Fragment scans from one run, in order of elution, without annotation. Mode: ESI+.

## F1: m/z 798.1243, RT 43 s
103.061(6%)
120.062(6%)
134.062(5%)
141.054(6%)
142.068(6%)
160.076(100%)
161.076(8%)
177.100(9%)
216.081(6%)
226.085(6%)
439.150(8%)
484.924(6%)
622.024(13%)
623.035(24%)

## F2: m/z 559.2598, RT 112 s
98.059(11%)
110.063(10%)
120.080(10%)
136.077(11%)
137.060(12%)
139.091(11%)
143.116(14%)
166.088(22%)
169.097(10%)
173.130(10%)
231.117(11%)
273.061(100%)
295.081(10%)
298.136(10%)

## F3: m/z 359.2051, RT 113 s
86.095(10%)
110.070(11%)
120.080(100%)
121.084(25%)
141.101(13%)
145.098(10%)
175.119(24%)
183.116(15%)
207.112(14%)
209.105(10%)
211.108(12%)
255.145(31%)
272.171(14%)
335.129(10%)

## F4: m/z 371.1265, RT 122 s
91.056(10%)
106.065(10%)
107.047(9%)
107.085(12%)
108.081(17%)
147.114(10%)
148.076(75%)
149.082(14%)
150.091(15%)
166.087(100%)
167.090(11%)
168.101(31%)
183.117(10%)
228.034(20%)

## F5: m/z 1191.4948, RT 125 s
337.252(12%)
462.267(100%)
463.270(30%)
464.267(8%)
478.262(13%)
480.277(69%)
481.280(20%)
498.287(63%)
499.289(20%)
514.281(8%)
516.297(15%)
1013.575(11%)
1031.585(13%)
1111.544(8%)

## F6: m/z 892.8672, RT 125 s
319.242(4%)
337.252(23%)
338.255(5%)
462.267(100%)
463.269(28%)
464.268(7%)
478.260(9%)
480.276(40%)
481.279(12%)
498.287(24%)
499.290(8%)
516.298(5%)

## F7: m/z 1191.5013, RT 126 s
337.253(11%)
462.267(100%)
463.269(27%)
464.268(8%)
480.277(70%)
481.280(21%)
498.288(67%)
499.290(18%)
516.297(14%)
1013.576(12%)
1014.579(8%)
1031.588(14%)
1032.591(9%)
1111.543(9%)

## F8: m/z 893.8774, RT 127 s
126.022(4%)
319.242(5%)
337.252(18%)
338.255(6%)
462.266(100%)
463.269(28%)
464.267(8%)
480.276(37%)
481.279(11%)
498.287(23%)
499.289(7%)

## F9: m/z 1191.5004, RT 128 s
337.252(10%)
462.266(100%)
463.269(31%)
464.267(7%)
480.277(74%)
481.279(22%)
482.278(8%)
498.288(63%)
499.290(21%)
516.297(14%)
1013.576(11%)
1014.575(7%)
1031.586(12%)
1111.545(7%)

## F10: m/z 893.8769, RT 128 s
319.242(7%)
337.252(31%)
338.255(8%)
462.266(100%)
463.270(29%)
464.267(6%)
478.260(5%)
480.276(43%)
481.280(14%)
482.276(6%)
498.285(22%)
499.292(5%)
516.294(5%)

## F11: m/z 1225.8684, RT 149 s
337.253(5%)
355.264(57%)
356.267(11%)
373.275(100%)
374.277(24%)
391.284(15%)

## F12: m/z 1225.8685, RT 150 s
337.253(6%)
353.247(14%)
355.263(60%)
356.266(16%)
371.258(17%)
372.259(6%)
373.273(100%)
374.277(28%)
375.279(4%)
389.268(26%)
390.271(12%)
391.282(16%)
407.279(33%)
408.282(15%)

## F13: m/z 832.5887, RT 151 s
353.247(66%)
354.250(24%)
355.261(14%)
371.257(82%)
372.262(24%)
373.269(19%)
389.268(98%)
390.273(29%)
391.278(10%)
407.279(100%)
408.282(31%)
424.305(14%)
429.260(54%)
430.267(8%)

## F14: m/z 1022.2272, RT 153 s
337.252(9%)
355.263(72%)
356.266(19%)
373.274(100%)
374.277(25%)
375.280(4%)
391.284(57%)
392.287(16%)

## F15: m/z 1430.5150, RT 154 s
337.255(6%)
355.263(66%)
356.265(12%)
373.273(100%)
374.276(29%)
391.284(94%)
392.287(29%)
393.288(10%)
413.305(10%)
414.303(8%)
448.346(8%)
453.298(15%)
817.579(10%)
818.575(11%)

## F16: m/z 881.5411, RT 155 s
199.148(9%)
337.251(17%)
353.250(20%)
354.250(10%)
355.264(100%)
356.266(24%)
357.280(23%)
371.259(18%)
372.262(10%)
373.272(84%)
374.276(23%)
389.269(21%)
391.283(32%)
407.280(16%)

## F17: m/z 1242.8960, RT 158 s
355.264(9%)
373.275(100%)
374.278(23%)
391.284(8%)
426.321(28%)
427.325(6%)
817.582(19%)
818.585(10%)

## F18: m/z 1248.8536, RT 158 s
355.263(18%)
356.267(15%)
373.274(81%)
374.277(64%)
375.279(16%)
426.321(31%)
427.324(26%)
431.277(100%)
432.280(23%)
449.288(16%)
818.583(19%)
819.586(13%)
839.563(29%)
840.563(14%)

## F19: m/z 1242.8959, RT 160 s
355.263(45%)
356.266(11%)
373.274(100%)
374.275(27%)
391.285(18%)
424.306(9%)
426.321(68%)
427.323(23%)
431.275(19%)
799.574(5%)
817.581(35%)
818.582(20%)
819.578(7%)
834.606(5%)

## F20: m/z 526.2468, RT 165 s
126.021(8%)
133.103(15%)
135.116(8%)
151.111(13%)
161.132(12%)
180.104(12%)
195.104(8%)
197.081(100%)
198.084(12%)
201.164(11%)
231.099(9%)
231.134(9%)
235.100(16%)
263.127(8%)

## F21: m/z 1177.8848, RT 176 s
86.098(11%)
146.982(21%)
184.075(31%)
243.210(12%)
339.267(17%)
357.225(11%)
357.279(100%)
358.282(42%)
375.290(35%)
599.501(19%)
600.510(11%)
723.490(27%)
782.563(69%)
783.571(44%)

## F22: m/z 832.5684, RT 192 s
216.062(7%)
268.265(5%)
299.258(100%)
300.262(19%)
357.279(4%)
379.224(10%)
401.341(7%)
402.347(5%)
422.263(18%)
423.269(5%)
440.276(59%)
441.279(17%)

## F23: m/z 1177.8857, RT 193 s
339.269(13%)
357.237(4%)
357.281(100%)
357.901(4%)
358.284(63%)
359.286(6%)
375.290(41%)
376.293(9%)
767.581(5%)
785.593(27%)
786.596(16%)

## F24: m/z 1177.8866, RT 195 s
339.269(6%)
357.280(100%)
358.283(30%)
375.290(19%)
785.592(13%)
786.595(6%)

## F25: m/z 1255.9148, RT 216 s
104.107(12%)
184.074(100%)
185.077(6%)
496.339(38%)
497.342(12%)
518.321(6%)
760.584(32%)
761.586(13%)
1255.916(12%)

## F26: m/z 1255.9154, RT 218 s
104.107(17%)
184.074(100%)
185.077(8%)
496.339(41%)
497.341(11%)
518.322(6%)
760.584(25%)
761.587(15%)
1011.147(4%)
1255.915(14%)

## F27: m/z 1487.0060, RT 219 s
104.107(9%)
184.074(11%)
478.329(5%)
496.340(100%)
497.343(25%)
498.343(5%)
599.436(5%)
991.671(52%)
992.674(26%)
993.679(8%)

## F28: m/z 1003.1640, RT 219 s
104.107(35%)
184.074(36%)
459.248(32%)
460.251(8%)
478.327(8%)
496.340(100%)
497.343(30%)
498.346(5%)
510.354(4%)
518.321(75%)
519.325(17%)
991.671(14%)
992.668(7%)

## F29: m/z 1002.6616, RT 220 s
104.107(49%)
184.074(31%)
185.076(4%)
459.248(31%)
460.252(6%)
478.328(6%)
496.338(100%)
497.343(27%)
498.345(5%)
518.322(79%)
519.325(22%)
520.330(5%)
991.670(18%)
992.674(6%)

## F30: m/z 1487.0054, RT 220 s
104.106(19%)
184.073(16%)
478.325(5%)
496.340(100%)
497.282(5%)
497.343(31%)
498.348(8%)
510.362(6%)
518.320(12%)
519.324(4%)
991.669(31%)
992.671(21%)
993.670(8%)
1013.642(6%)

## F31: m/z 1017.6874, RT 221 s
104.107(11%)
184.074(100%)
185.077(5%)
496.339(41%)
497.341(11%)
518.321(5%)
522.355(30%)
523.357(8%)
1017.686(12%)

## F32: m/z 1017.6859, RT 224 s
104.107(22%)
184.074(100%)
185.077(7%)
459.239(5%)
496.338(34%)
497.347(12%)
498.341(5%)
518.325(9%)
522.354(33%)
523.356(11%)
544.326(10%)
544.337(9%)
545.341(6%)
1017.675(12%)

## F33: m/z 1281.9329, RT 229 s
104.106(10%)
184.074(100%)
185.076(9%)
522.356(38%)
523.359(9%)
760.586(27%)
761.586(18%)
1281.931(13%)

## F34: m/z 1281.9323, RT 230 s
104.107(10%)
184.074(100%)
185.075(7%)
504.344(4%)
522.354(31%)
523.359(10%)
760.581(22%)
761.590(11%)
1281.934(10%)

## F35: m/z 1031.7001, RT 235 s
104.108(31%)
105.110(13%)
184.074(71%)
185.075(13%)
485.265(32%)
510.356(63%)
511.358(23%)
519.335(11%)
522.354(100%)
523.355(37%)
544.340(13%)
545.338(12%)
723.499(11%)
1031.694(26%)

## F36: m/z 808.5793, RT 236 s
146.981(14%)
184.074(100%)
185.077(9%)
625.519(9%)
749.510(5%)
808.580(16%)

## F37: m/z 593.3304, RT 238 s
110.097(4%)
124.998(4%)
180.103(54%)
181.110(5%)
184.073(33%)
185.078(7%)
273.160(5%)
301.155(100%)
302.156(26%)

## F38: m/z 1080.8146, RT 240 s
146.983(24%)
577.523(8%)
578.519(5%)
599.498(26%)
600.503(10%)
723.492(34%)
724.497(17%)
725.500(6%)
782.565(100%)
783.568(52%)
784.570(19%)

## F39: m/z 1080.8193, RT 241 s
146.983(32%)
164.990(6%)
577.518(8%)
599.499(18%)
600.500(9%)
723.492(32%)
724.496(17%)
782.566(100%)
783.570(46%)
784.572(17%)
785.568(5%)

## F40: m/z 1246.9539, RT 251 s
86.099(4%)
146.981(15%)
184.075(41%)
185.076(6%)
577.520(5%)
599.500(12%)
723.491(24%)
724.498(14%)
760.584(10%)
761.584(12%)
763.599(5%)
782.565(100%)
783.569(42%)
784.573(15%)

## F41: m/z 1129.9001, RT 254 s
149.133(5%)
177.164(5%)
195.138(8%)
209.155(6%)
249.185(5%)
323.273(7%)
341.283(14%)
342.287(4%)
359.295(100%)
360.298(26%)

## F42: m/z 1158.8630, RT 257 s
86.095(13%)
146.983(20%)
184.073(39%)
546.351(15%)
547.351(18%)
577.513(19%)
599.501(16%)
723.492(26%)
725.496(12%)
760.584(20%)
782.434(12%)
782.567(100%)
783.568(64%)
784.577(13%)

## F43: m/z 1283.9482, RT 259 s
104.107(7%)
184.074(100%)
185.077(7%)
524.371(39%)
525.374(10%)
760.585(34%)
761.586(14%)
1283.948(16%)

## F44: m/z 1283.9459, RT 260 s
104.107(6%)
184.074(100%)
185.077(6%)
524.370(35%)
525.373(11%)
760.584(28%)
761.587(15%)
762.591(4%)
1283.946(14%)

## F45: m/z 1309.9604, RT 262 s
104.106(16%)
146.983(10%)
184.074(100%)
487.280(11%)
524.372(39%)
525.375(13%)
546.353(40%)
547.355(15%)
723.494(11%)
782.564(28%)
783.569(21%)
786.600(27%)
787.604(12%)
1309.967(11%)

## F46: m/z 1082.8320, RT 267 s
146.982(17%)
577.518(4%)
599.500(14%)
600.504(5%)
723.492(25%)
724.496(11%)
782.566(100%)
783.569(37%)
784.571(10%)

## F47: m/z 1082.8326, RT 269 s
146.982(28%)
577.520(7%)
599.501(17%)
600.504(9%)
723.493(29%)
724.495(13%)
782.565(100%)
783.568(42%)
784.570(13%)

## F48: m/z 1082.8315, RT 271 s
146.982(28%)
164.993(5%)
577.520(6%)
599.501(21%)
600.502(9%)
723.494(31%)
724.496(17%)
782.564(100%)
783.570(48%)
784.573(15%)

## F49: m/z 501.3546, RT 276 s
140.978(2%)
152.067(3%)
172.046(3%)
184.074(3%)
203.140(3%)
278.282(3%)
313.172(3%)
337.261(3%)
367.309(4%)
435.253(3%)
438.212(3%)
501.355(100%)

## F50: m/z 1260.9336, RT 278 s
146.983(34%)
164.993(6%)
184.075(10%)
577.520(6%)
577.599(5%)
599.496(7%)
600.505(7%)
723.493(33%)
724.493(7%)
725.498(5%)
761.610(5%)
782.564(100%)
783.568(66%)
784.567(14%)

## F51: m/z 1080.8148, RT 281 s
146.982(26%)
577.518(4%)
599.500(17%)
600.507(7%)
723.493(30%)
724.496(14%)
725.499(5%)
782.566(100%)
783.569(46%)
784.570(14%)

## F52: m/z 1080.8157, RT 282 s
146.983(24%)
577.518(5%)
599.501(17%)
600.506(8%)
723.494(28%)
724.496(11%)
782.566(100%)
783.570(41%)
784.571(11%)

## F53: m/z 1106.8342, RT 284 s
146.982(26%)
184.071(14%)
599.487(13%)
603.536(15%)
625.514(26%)
626.516(24%)
723.493(17%)
750.509(15%)
751.492(12%)
782.564(43%)
783.573(13%)
784.568(19%)
808.582(100%)
809.583(46%)

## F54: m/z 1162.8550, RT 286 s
146.983(52%)
184.075(54%)
577.518(12%)
599.499(19%)
600.507(9%)
723.495(29%)
724.493(25%)
749.507(10%)
756.549(10%)
760.585(9%)
782.566(100%)
783.471(9%)
783.568(46%)
784.574(16%)

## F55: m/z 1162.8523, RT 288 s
146.981(35%)
164.990(8%)
184.075(63%)
198.091(10%)
577.523(11%)
599.501(28%)
625.510(9%)
723.492(27%)
724.493(22%)
760.580(11%)
782.568(100%)
783.568(42%)
784.574(18%)
808.574(10%)

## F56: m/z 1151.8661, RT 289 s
146.983(6%)
164.995(5%)
184.074(100%)
185.081(9%)
577.515(5%)
599.497(6%)
723.505(15%)
724.509(5%)
760.584(20%)
761.586(11%)
782.566(31%)
783.567(21%)
784.571(9%)

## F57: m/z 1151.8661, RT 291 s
146.983(15%)
184.073(100%)
185.077(5%)
577.515(6%)
599.494(10%)
600.521(6%)
723.492(14%)
724.496(12%)
756.550(8%)
757.553(6%)
760.579(21%)
761.589(10%)
782.564(56%)
783.568(25%)

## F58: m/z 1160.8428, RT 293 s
146.982(41%)
184.073(26%)
577.517(12%)
578.523(6%)
599.499(18%)
600.507(7%)
723.491(39%)
724.491(15%)
756.550(6%)
760.577(7%)
782.565(100%)
783.571(39%)
784.573(13%)
808.578(6%)

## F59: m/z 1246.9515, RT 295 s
146.982(38%)
184.075(18%)
204.082(9%)
578.525(8%)
599.502(20%)
600.505(9%)
697.471(11%)
723.489(35%)
724.495(13%)
761.591(9%)
782.464(12%)
782.564(100%)
783.569(84%)
784.567(19%)

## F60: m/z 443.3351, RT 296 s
107.088(8%)
109.098(4%)
147.072(5%)
157.205(4%)
167.109(4%)
171.086(5%)
176.989(4%)
184.068(3%)
185.015(3%)
205.020(4%)
209.009(4%)
211.035(5%)
441.244(4%)
443.333(100%)

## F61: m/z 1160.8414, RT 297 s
86.095(6%)
146.981(30%)
184.073(18%)
577.518(7%)
578.524(5%)
599.501(19%)
600.499(12%)
723.493(33%)
724.494(20%)
725.493(5%)
782.564(100%)
783.570(49%)
784.574(12%)
808.593(5%)

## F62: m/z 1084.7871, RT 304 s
86.096(10%)
146.981(50%)
184.078(7%)
577.519(13%)
599.501(20%)
600.503(13%)
723.489(46%)
724.494(13%)
725.495(5%)
782.566(100%)
783.444(7%)
783.568(43%)
784.573(18%)
785.560(6%)

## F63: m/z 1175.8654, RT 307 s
146.983(26%)
164.988(10%)
184.074(100%)
599.501(16%)
625.527(9%)
723.498(17%)
724.483(13%)
760.583(9%)
761.584(8%)
782.564(79%)
783.570(56%)
784.574(10%)
808.581(17%)
809.585(10%)

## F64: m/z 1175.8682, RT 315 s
86.094(14%)
146.982(43%)
184.074(73%)
577.517(12%)
599.497(23%)
601.508(16%)
603.540(12%)
723.489(46%)
749.509(17%)
760.585(17%)
782.567(100%)
783.566(20%)
808.576(43%)
809.583(27%)

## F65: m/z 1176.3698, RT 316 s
146.983(36%)
184.073(99%)
577.516(23%)
599.498(18%)
600.505(17%)
625.518(17%)
723.491(25%)
724.489(15%)
761.581(12%)
782.569(100%)
783.569(40%)
808.579(43%)
809.583(26%)
810.587(13%)

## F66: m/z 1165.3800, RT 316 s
146.982(44%)
164.993(10%)
184.073(73%)
577.519(10%)
578.514(9%)
599.503(20%)
600.504(11%)
723.495(48%)
724.495(23%)
760.581(14%)
782.565(100%)
783.569(59%)
784.568(16%)
808.588(9%)

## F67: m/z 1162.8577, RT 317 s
146.981(34%)
164.993(6%)
184.074(58%)
577.515(6%)
599.497(22%)
600.503(14%)
723.491(32%)
724.497(12%)
760.586(7%)
782.566(100%)
783.569(46%)
784.574(15%)
786.587(6%)
808.587(8%)

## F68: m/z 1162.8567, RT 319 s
86.097(9%)
146.982(33%)
184.073(61%)
577.514(7%)
599.506(22%)
600.502(14%)
723.494(33%)
724.493(17%)
749.499(6%)
760.584(12%)
782.568(100%)
783.568(49%)
784.570(18%)
808.580(16%)

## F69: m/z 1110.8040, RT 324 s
86.096(5%)
146.982(29%)
164.992(6%)
577.518(11%)
578.521(6%)
599.501(22%)
600.502(8%)
723.491(41%)
724.498(16%)
725.495(4%)
782.565(100%)
783.568(50%)
784.571(15%)

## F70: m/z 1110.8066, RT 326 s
146.982(32%)
164.993(5%)
577.518(6%)
599.500(20%)
600.507(11%)
723.492(35%)
724.492(14%)
725.505(4%)
782.566(100%)
783.569(50%)
784.575(14%)

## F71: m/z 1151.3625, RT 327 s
146.981(15%)
164.993(4%)
184.073(100%)
185.074(8%)
577.517(6%)
723.488(11%)
724.498(6%)
756.548(4%)
760.581(21%)
761.591(11%)
782.568(43%)
783.566(17%)
808.577(4%)

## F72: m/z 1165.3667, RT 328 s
86.099(9%)
146.983(37%)
184.073(98%)
198.085(12%)
599.497(24%)
600.506(10%)
723.489(41%)
724.490(19%)
725.513(9%)
760.582(13%)
782.564(100%)
783.567(46%)
784.577(20%)
809.589(12%)

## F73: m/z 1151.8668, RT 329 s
146.983(9%)
184.074(100%)
185.077(6%)
198.089(4%)
599.505(7%)
723.489(12%)
724.495(5%)
756.558(5%)
760.583(21%)
761.589(7%)
762.577(4%)
782.454(4%)
782.565(29%)
783.569(21%)

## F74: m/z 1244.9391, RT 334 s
146.982(17%)
577.514(7%)
599.499(12%)
600.504(4%)
723.493(25%)
724.497(12%)
725.505(5%)
782.566(100%)
783.570(50%)
784.573(9%)

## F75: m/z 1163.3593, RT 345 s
86.096(9%)
146.982(46%)
184.075(100%)
577.516(9%)
599.502(21%)
600.508(11%)
723.492(31%)
724.497(21%)
760.582(11%)
761.591(9%)
782.567(100%)
783.568(55%)
784.568(14%)
808.575(12%)

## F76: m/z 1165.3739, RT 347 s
86.096(8%)
146.982(43%)
184.074(99%)
599.500(35%)
600.510(8%)
723.495(27%)
724.491(17%)
760.579(11%)
782.563(100%)
783.569(50%)
784.573(16%)
787.606(9%)
808.584(14%)
809.582(8%)

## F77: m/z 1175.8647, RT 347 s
146.981(32%)
184.074(100%)
198.092(10%)
599.501(18%)
723.491(40%)
724.487(13%)
749.503(12%)
760.587(14%)
782.564(67%)
783.564(27%)
784.568(16%)
808.579(48%)
809.495(9%)
809.587(18%)

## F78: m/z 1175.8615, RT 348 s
146.982(48%)
184.072(100%)
599.505(24%)
625.514(13%)
723.489(34%)
724.495(15%)
749.501(13%)
750.510(13%)
760.581(12%)
761.588(12%)
782.564(90%)
783.569(34%)
808.579(34%)
809.588(15%)

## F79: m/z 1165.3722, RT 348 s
146.982(27%)
164.990(11%)
184.074(100%)
185.077(18%)
198.088(11%)
577.518(12%)
599.501(26%)
723.493(48%)
724.496(13%)
760.581(21%)
782.566(90%)
783.570(55%)
784.567(25%)
808.579(14%)

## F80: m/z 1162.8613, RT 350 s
146.983(32%)
184.072(100%)
185.076(9%)
467.258(8%)
599.498(25%)
600.503(10%)
723.495(30%)
724.495(21%)
760.582(11%)
761.583(9%)
782.565(89%)
783.567(37%)
784.571(12%)
808.579(10%)

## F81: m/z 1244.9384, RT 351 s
86.096(5%)
146.982(23%)
577.521(7%)
578.518(4%)
599.502(13%)
600.505(6%)
723.492(28%)
724.498(11%)
782.566(100%)
783.569(48%)
784.571(18%)

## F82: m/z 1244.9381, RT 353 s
86.092(6%)
146.982(25%)
184.075(7%)
577.514(8%)
599.440(6%)
599.496(15%)
600.503(15%)
723.493(23%)
724.494(28%)
726.501(6%)
782.468(12%)
782.566(100%)
783.569(68%)
784.571(18%)

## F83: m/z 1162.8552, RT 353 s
146.983(37%)
184.073(100%)
185.080(8%)
577.511(12%)
599.500(52%)
600.501(10%)
723.491(48%)
724.494(13%)
760.582(18%)
782.566(97%)
783.566(55%)
784.567(15%)
786.595(10%)
808.582(10%)

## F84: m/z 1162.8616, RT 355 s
146.982(31%)
164.993(7%)
184.074(64%)
185.076(7%)
577.516(8%)
578.523(7%)
599.500(23%)
600.511(7%)
723.491(37%)
724.496(16%)
760.585(15%)
782.565(100%)
783.570(49%)
784.573(16%)

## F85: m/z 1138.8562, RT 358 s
184.074(100%)
577.500(12%)
599.504(12%)
600.485(12%)
723.494(16%)
724.487(16%)
735.555(12%)
756.553(26%)
760.574(15%)
782.570(32%)
783.577(14%)
784.524(10%)
796.570(9%)
808.594(22%)

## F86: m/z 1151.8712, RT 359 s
104.106(4%)
146.982(14%)
184.074(100%)
185.080(8%)
599.502(7%)
600.505(6%)
723.494(15%)
724.500(7%)
760.582(18%)
761.589(7%)
762.582(6%)
782.568(35%)
783.569(19%)

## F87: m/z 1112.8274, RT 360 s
146.981(29%)
148.974(6%)
265.263(8%)
577.512(11%)
599.501(26%)
600.494(11%)
723.490(50%)
724.189(6%)
724.360(7%)
724.498(18%)
782.442(7%)
782.564(100%)
783.570(41%)
784.570(14%)

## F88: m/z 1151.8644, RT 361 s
146.982(21%)
184.074(100%)
185.075(9%)
599.498(9%)
600.504(4%)
723.496(9%)
724.495(6%)
756.556(5%)
760.582(16%)
761.590(12%)
782.570(23%)
783.569(20%)
809.578(4%)

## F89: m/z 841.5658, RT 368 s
86.095(11%)
146.983(14%)
184.074(34%)
185.078(11%)
241.140(25%)
365.281(12%)
441.279(26%)
442.299(22%)
483.228(9%)
658.461(10%)
659.498(10%)
723.501(12%)
780.593(11%)
841.561(100%)

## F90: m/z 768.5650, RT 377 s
146.984(30%)
184.074(100%)
185.077(9%)
186.079(6%)
588.508(4%)
599.503(7%)
709.517(4%)
723.490(9%)

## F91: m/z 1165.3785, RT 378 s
146.983(23%)
184.074(100%)
185.077(14%)
577.518(11%)
599.501(20%)
600.500(11%)
723.490(22%)
724.501(10%)
760.581(20%)
782.566(84%)
783.569(35%)
784.574(18%)
808.579(18%)
809.598(12%)

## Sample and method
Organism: Mus musculus
Acquired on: impact
Material: feces
Genotype: ApoE knockout
Data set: ApoE-Knockout Mice Hypoxia Antibiotics
